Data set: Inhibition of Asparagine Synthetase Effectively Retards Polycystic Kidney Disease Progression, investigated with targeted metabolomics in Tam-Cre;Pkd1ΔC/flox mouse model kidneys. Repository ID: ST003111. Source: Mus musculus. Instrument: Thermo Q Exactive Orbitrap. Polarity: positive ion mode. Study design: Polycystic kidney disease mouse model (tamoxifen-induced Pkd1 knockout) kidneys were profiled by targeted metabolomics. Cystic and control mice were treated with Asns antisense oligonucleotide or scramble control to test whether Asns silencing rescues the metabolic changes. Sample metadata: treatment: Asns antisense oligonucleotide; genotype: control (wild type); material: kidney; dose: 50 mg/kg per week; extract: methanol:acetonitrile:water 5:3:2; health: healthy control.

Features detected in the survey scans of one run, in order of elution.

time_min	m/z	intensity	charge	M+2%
2.30	623.090	3.1e5	3	-
2.30	539.366	2.8e5	2	-
2.30	480.317	1.7e5	2	-
2.30	618.415	1.7e5	2	-
2.30	639.417	1.5e5	3	-
2.30	408.293	1.4e5	-	-
2.30	629.422	1.4e5	-	-
2.30	624.742	1.3e5	3	-
2.30	605.068	1.2e5	3	-
2.30	558.421	1.0e5	-	-
2.30	640.429	1.0e5	-	-
2.30	797.526	9.6e4	-	-
2.30	692.422	9.2e4	-	-
2.31	517.353	5.4e5	2	-
2.31	640.679	1.4e5	2	-
2.31	90.507	1.1e5	-	-
2.31	648.396	9.9e4	-	-
2.31	590.726	1.5e5	-	-
2.31	753.497	1.5e5	-	-
2.31	514.395	1.4e5	-	-
2.31	604.370	1.1e5	-	-
2.31	619.904	1.0e5	2	-
2.31	630.912	1.0e5	-	-
2.31	610.066	1.0e5	3	-
2.31	619.743	9.8e4	-	-
2.32	495.340	1.2e6	2	-
2.32	704.516	1.0e6	1	-
2.32	766.495	7.7e5	1	-
2.32	475.805	7.6e5	2	-
2.32	748.542	6.8e5	1	13
2.32	101.035	6.5e5	-	-
2.32	497.818	4.6e5	2	-
2.32	810.521	3.9e5	1	-
2.32	593.739	3.0e5	3	-
2.32	608.415	3.0e5	3	-
2.32	607.409	2.2e5	2	-
2.32	618.666	2.2e5	2	-
2.32	854.546	2.1e5	-	-
2.32	597.892	2.1e5	-	-
2.32	709.471	2.1e5	1	-
2.32	402.358	2.0e5	-	-
2.32	470.369	2.0e5	-	-
2.32	595.391	1.9e5	3	-
2.32	432.199	1.9e5	-	-
2.32	278.610	1.6e5	-	-
2.32	609.149	1.5e5	-	-
2.32	575.717	1.5e5	3	-
2.32	141.085	1.4e5	-	-
2.32	524.275	1.3e5	-	-
2.32	99.014	1.3e5	-	-
2.32	608.898	1.3e5	-	-
2.32	619.654	1.1e5	-	-
2.32	629.923	1.1e5	-	-
2.32	789.191	9.7e4	3	-
2.32	630.661	8.6e4	-	-
2.32	486.827	8.4e4	-	-
2.32	473.327	2.0e6	2	-
2.32	596.402	3.2e5	2	-
2.32	579.064	3.0e5	3	-
2.32	115.050	2.9e5	-	-
2.32	596.653	2.6e5	2	-
2.32	607.659	2.4e5	-	-
2.32	665.445	2.0e5	-	-
2.32	771.450	1.7e5	-	-
2.32	629.673	1.7e5	-	-
2.32	117.066	1.6e5	-	-
2.32	580.716	1.4e5	-	-
2.32	586.885	1.4e5	2	-
2.32	597.641	1.3e5	2	-
2.32	608.647	1.2e5	-	-
2.32	271.227	1.0e5	-	-
2.33	678.443	1.8e6	1	7
2.33	526.293	1.4e6	1	6
2.33	616.463	1.3e6	1	7
2.33	660.490	1.3e6	1	10
2.33	722.469	1.2e6	1	10
2.33	453.792	9.7e5	2	-
2.33	451.314	9.6e5	2	-
2.33	884.594	8.7e5	1	-
2.33	683.398	3.8e5	1	-
2.33	585.396	3.1e5	2	-
2.33	564.388	3.1e5	3	-
2.33	727.424	3.0e5	1	-
2.33	585.646	2.7e5	-	-
2.33	574.640	2.4e5	-	-
2.33	621.418	2.2e5	-	-
2.33	563.884	2.2e5	-	-
2.33	209.154	2.1e5	-	-
2.33	131.082	2.1e5	-	-
2.33	759.840	2.0e5	3	-
2.33	561.041	1.9e5	3	-
2.33	549.713	1.9e5	3	-
2.33	546.700	1.8e5	-	-
2.33	804.490	1.8e5	-	-
2.33	382.316	1.8e5	-	-
2.33	575.627	1.6e5	-	-
2.33	760.464	1.5e5	-	-
2.33	586.634	1.5e5	2	-
2.33	70.491	1.2e5	-	-
2.33	747.151	1.2e5	-	-
2.33	804.201	9.4e4	-	-
2.33	586.148	9.3e4	-	-
2.33	840.568	1.6e6	1	13
2.33	639.372	5.1e5	1	-
2.33	845.524	3.4e5	1	-
2.33	563.633	3.0e5	-	-
2.33	574.389	2.3e5	2	-
2.33	549.918	1.5e5	-	-
2.33	761.826	1.2e5	-	-
2.33	532.025	1.0e5	-	-
2.33	551.894	8.6e4	-	-
2.34	458.311	1.7e6	1	-
2.34	463.267	1.6e6	1	-
2.34	419.241	6.0e5	-	-
2.34	370.259	2.7e5	-	-
2.34	577.393	1.7e5	-	-
2.34	575.878	1.7e5	-	-
2.34	375.214	1.5e5	-	-
2.34	774.516	1.2e5	3	-
2.34	564.135	9.6e4	-	-
2.34	716.437	9.6e4	-	-
2.34	100.510	9.5e4	-	-
2.34	140.082	2.1e6	-	-
2.34	507.293	1.3e6	1	-
2.34	572.437	1.1e6	1	-
2.34	551.319	9.0e5	1	-
2.34	414.285	7.5e5	1	-
2.34	163.098	7.5e5	1	-
2.34	123.079	6.8e5	-	-
2.34	595.345	6.5e5	1	-
2.34	801.497	6.4e5	1	-
2.34	267.172	3.8e5	-	-
2.34	730.490	2.9e5	3	-
2.34	100.040	2.2e5	-	-
2.34	563.382	1.9e5	-	-
2.34	552.376	1.8e5	2	-
2.34	96.056	1.8e5	-	-
2.34	535.038	1.8e5	-	-
2.34	88.505	1.7e5	-	-
2.34	138.066	1.6e5	-	-
2.34	552.627	1.6e5	2	-
2.34	817.472	1.5e5	-	-
2.34	520.362	1.4e5	-	-
2.34	542.858	1.3e5	-	-
2.34	72.044	1.1e5	-	-
2.34	277.237	9.1e4	-	-
2.34	99.055	2.4e6	1	-
2.34	110.071	1.6e6	-	-
2.34	87.092	1.0e6	-	-
2.34	128.118	9.6e5	-	-
2.34	97.076	9.4e5	-	-
2.34	101.071	9.0e5	-	-
2.34	111.092	7.3e5	-	-
2.34	74.060	4.5e5	-	-
2.34	95.061	4.3e5	-	-
2.34	83.613	3.9e5	-	-
2.34	129.066	3.0e5	-	-
2.34	98.071	3.0e5	-	-
2.34	84.064	3.0e5	-	-
2.34	136.087	3.0e5	-	-
2.34	745.165	2.8e5	3	-
2.34	138.103	2.6e5	-	-
2.34	549.416	2.5e5	-	-
2.34	151.098	2.4e5	-	-
2.34	235.169	2.2e5	-	-
2.34	564.872	2.1e5	-	-
2.34	155.129	2.0e5	-	-
2.34	553.865	2.0e5	-	-
2.34	564.621	1.8e5	2	-
2.34	553.615	1.6e5	-	-
2.34	135.079	1.5e5	-	-
2.34	148.087	1.3e5	-	-
2.34	142.098	1.3e5	-	-
2.34	120.056	1.1e5	-	-
2.34	732.142	1.1e5	3	-
2.34	125.107	1.0e5	-	-
2.34	169.145	1.0e5	-	-
2.34	746.817	1.0e5	-	-
2.34	149.095	9.3e4	-	-
2.34	91.054	9.2e4	-	-
2.34	174.090	9.2e4	-	-
2.34	178.109	8.7e4	-	-
2.34	84.045	8.6e4	-	-
2.34	672.411	8.3e4	-	-
2.35	757.471	1.3e6	1	-
2.35	144.982	1.1e6	-	-
2.35	528.411	9.8e5	1	-
2.35	773.445	3.3e5	-	-
2.35	744.493	2.1e5	2	-
2.35	717.466	1.9e5	3	-
2.35	541.369	1.7e5	-	-
2.35	72.081	1.6e5	-	-
2.35	533.366	1.5e5	-	-
2.35	523.267	1.4e5	-	-
2.35	575.141	1.2e5	-	-
2.35	542.608	1.2e5	-	-
2.35	489.340	1.1e5	-	-
2.35	554.288	1.0e5	-	-
2.35	78.722	7.7e5	-	-
2.35	484.384	7.3e5	1	-
2.35	729.419	4.9e5	1	-
2.35	701.139	4.4e5	3	-
2.35	78.833	3.1e5	-	-
2.35	722.480	1.6e5	2	-
2.35	200.201	1.6e5	-	-
2.35	749.514	9.1e4	2	-
2.35	200.093	8.4e4	-	-
2.36	395.363	2.2e6	1	-
2.36	73.830	1.2e6	-	-
2.36	162.104	4.7e5	-	-
2.36	73.941	4.6e5	-	-
2.36	715.814	4.0e5	3	-
2.36	647.437	3.0e5	-	-
2.36	198.185	2.5e5	-	-
2.36	445.314	2.3e5	-	-
2.36	74.380	1.6e5	-	-
2.36	700.467	1.2e5	-	-
2.36	101.108	1.2e5	-	-
2.36	127.087	8.5e4	-	-
2.36	401.287	1.5e6	1	-
2.36	440.358	9.5e5	1	-
2.36	685.393	6.4e5	1	-
2.36	671.788	5.9e5	3	-
2.36	686.463	5.6e5	3	-
2.36	688.115	2.7e5	3	-
2.36	88.076	2.1e5	-	-
2.36	417.345	1.9e5	-	-
2.36	316.248	1.6e5	-	-
2.36	424.363	1.4e5	-	-
2.36	68.049	1.0e5	-	-
2.36	420.764	9.7e4	-	-
2.36	817.559	9.2e4	-	-
2.36	197.103	8.5e4	-	-
2.37	641.366	8.6e5	1	-
2.37	69.049	6.3e5	-	-
2.37	648.468	2.9e5	-	-
2.37	379.305	2.7e5	-	-
2.37	603.411	2.6e5	-	-
2.37	69.488	2.4e5	-	-
2.37	702.791	2.4e5	3	-
2.37	678.454	1.8e5	2	-
2.37	300.290	1.6e5	-	-
2.37	373.235	1.3e5	-	-
2.37	597.340	1.1e6	1	-
2.37	559.384	4.6e5	-	-
2.37	380.337	4.5e5	1	-
2.37	604.442	4.1e5	-	-
2.37	658.765	3.2e5	3	-
2.37	96.068	2.3e5	-	-
2.37	673.440	2.1e5	3	-
2.37	792.554	2.0e5	-	-
2.37	527.403	2.0e5	-	-
2.37	656.440	1.6e5	-	-
2.37	79.029	1.2e5	-	-
2.37	116.071	8.7e4	-	-
2.38	308.280	1.5e6	1	-
2.38	313.235	1.3e6	1	-
2.38	291.253	1.2e6	1	-
2.38	642.437	6.3e5	3	-
2.38	560.416	6.1e5	1	-
2.38	657.113	5.1e5	3	-
2.38	644.089	2.7e5	-	-
2.38	558.400	2.5e5	-	-
2.38	378.321	2.4e5	-	-
2.38	644.758	2.2e5	-	-
2.38	334.295	1.4e5	-	-
2.38	336.311	1.4e5	-	-
2.38	99.014	1.2e5	-	-
2.38	98.512	2.3e6	-	-
2.38	553.314	9.5e5	1	-
2.38	515.358	6.4e5	1	-
2.38	629.413	3.1e5	-	-
2.38	163.991	1.0e5	-	-
2.38	661.963	9.4e4	-	-
2.38	399.251	1.3e6	1	-
2.38	471.331	1.1e6	1	-
2.38	516.390	8.2e5	1	-
2.38	612.414	1.9e5	-	-
2.38	221.154	1.9e5	-	-
2.38	527.905	1.8e5	-	-
2.38	122.090	1.4e5	-	-
2.38	634.929	1.1e5	-	-
2.38	109.522	9.4e4	-	-
2.38	617.435	9.1e4	-	-
2.39	427.305	1.6e6	1	-
2.39	472.363	1.5e6	1	-
2.39	509.288	9.4e5	1	-
2.39	627.762	5.3e5	3	-
2.39	514.374	4.3e5	1	-
2.39	644.423	2.6e5	-	-
2.39	932.627	1.2e5	-	-
2.39	306.264	1.1e5	-	-
2.39	90.009	1.0e5	-	-
2.39	130.522	8.4e4	-	-
2.39	426.321	1.7e6	1	-
2.39	428.337	1.4e6	1	-
2.39	470.348	1.2e6	1	-
2.39	465.261	1.1e6	1	-
2.39	111.020	1.1e6	-	-
2.39	421.235	1.1e6	1	-
2.39	613.086	6.7e5	3	-
2.39	629.748	3.0e5	3	-
2.39	614.738	2.8e5	3	-
2.39	271.154	2.6e5	-	-
2.39	111.522	1.8e5	-	-
2.39	888.600	1.5e5	-	-
2.39	590.401	1.4e5	-	-
2.39	910.613	1.4e5	2	-
2.39	419.250	1.4e5	-	-
2.39	200.201	1.3e5	-	-
2.39	112.528	1.1e5	-	-
2.39	705.487	8.8e4	-	-
2.39	622.086	8.5e4	-	-
2.40	598.411	8.4e5	3	-
2.40	382.295	6.0e5	-	-
2.40	227.128	5.9e5	-	-
2.40	377.209	4.4e5	-	-
2.40	384.311	3.6e5	-	-
2.40	505.390	2.3e5	2	-
2.40	339.253	1.5e5	-	-
2.40	568.387	1.2e5	-	-
2.40	866.587	1.0e5	2	-
2.40	585.387	3.3e5	3	-
2.40	600.063	2.4e5	3	-
2.40	780.511	1.2e5	-	-
2.40	286.310	1.2e5	-	-
2.40	67.042	1.1e5	-	-
2.40	837.620	8.7e4	-	-
2.41	452.373	6.6e5	1	-
2.41	583.736	5.9e5	3	-
2.41	569.060	5.6e5	3	-
2.41	570.712	2.1e5	3	-
2.41	593.739	1.9e5	-	-
2.41	288.199	1.4e5	-	-
2.41	844.573	1.2e5	2	-
2.41	608.414	1.1e5	3	-
2.41	279.159	6.4e5	-	-
2.41	556.036	2.2e5	3	-
2.41	149.023	2.1e5	-	-
2.41	736.484	1.2e5	-	-
2.41	639.899	9.2e4	-	-
2.42	579.064	2.0e5	3	-
2.42	584.739	1.2e5	-	-
2.42	822.561	1.1e5	2	-
2.42	617.886	1.1e5	-	-
2.42	524.361	1.0e5	-	-
2.42	554.385	4.1e5	3	-
2.42	539.709	3.9e5	3	-
2.42	692.458	2.6e5	1	-
2.42	541.361	1.5e5	3	-
2.42	502.348	1.3e5	2	-
2.43	177.164	2.5e5	-	-
2.43	372.347	2.1e5	1	-
2.43	595.372	2.0e5	-	-
2.43	564.388	1.8e5	3	-
2.43	195.174	1.7e5	-	-
2.43	800.548	1.2e5	-	-
2.43	526.686	1.2e5	3	-
2.43	256.300	1.1e5	-	-
2.43	648.432	4.1e5	1	-
2.43	525.034	2.4e5	3	-
2.43	549.713	2.2e5	3	-
2.43	573.358	1.4e5	2	-
2.43	258.243	8.5e4	-	-
2.43	140.082	1.5e6	-	-
2.43	366.321	2.6e5	-	-
2.43	125.071	2.3e5	-	-
2.43	535.038	2.1e5	3	-
2.43	530.288	1.3e5	-	-
2.43	551.345	1.1e5	2	-
2.44	101.071	7.4e5	-	-
2.44	111.092	7.0e5	-	-
2.44	604.406	5.9e5	1	-
2.44	125.090	3.4e5	-	-
2.44	151.098	2.8e5	-	-
2.44	96.068	2.3e5	-	-
2.44	96.056	1.8e5	-	-
2.44	108.068	1.7e5	-	-
2.44	778.534	1.5e5	2	-
2.44	478.293	1.1e5	-	-
2.44	485.356	1.1e5	2	-
2.44	536.689	9.8e4	-	-
2.44	349.295	9.5e4	-	-
2.44	74.096	1.1e6	-	-
2.44	510.358	1.8e5	3	-
2.44	565.335	1.1e5	-	-
2.44	771.527	9.3e4	-	-
2.44	658.474	9.0e4	-	-
2.44	512.010	8.4e4	3	-
2.45	560.379	7.4e5	1	-
2.45	239.664	5.2e5	2	-
2.45	734.509	2.1e5	2	-
2.45	520.362	2.1e5	3	-
2.45	712.495	2.0e5	2	-
2.45	756.522	1.8e5	2	-
2.45	160.112	1.8e5	-	-
2.45	614.447	1.4e5	-	-
2.45	749.513	1.2e5	2	-
2.45	505.687	1.1e5	-	-
2.45	111.522	9.4e4	-	-
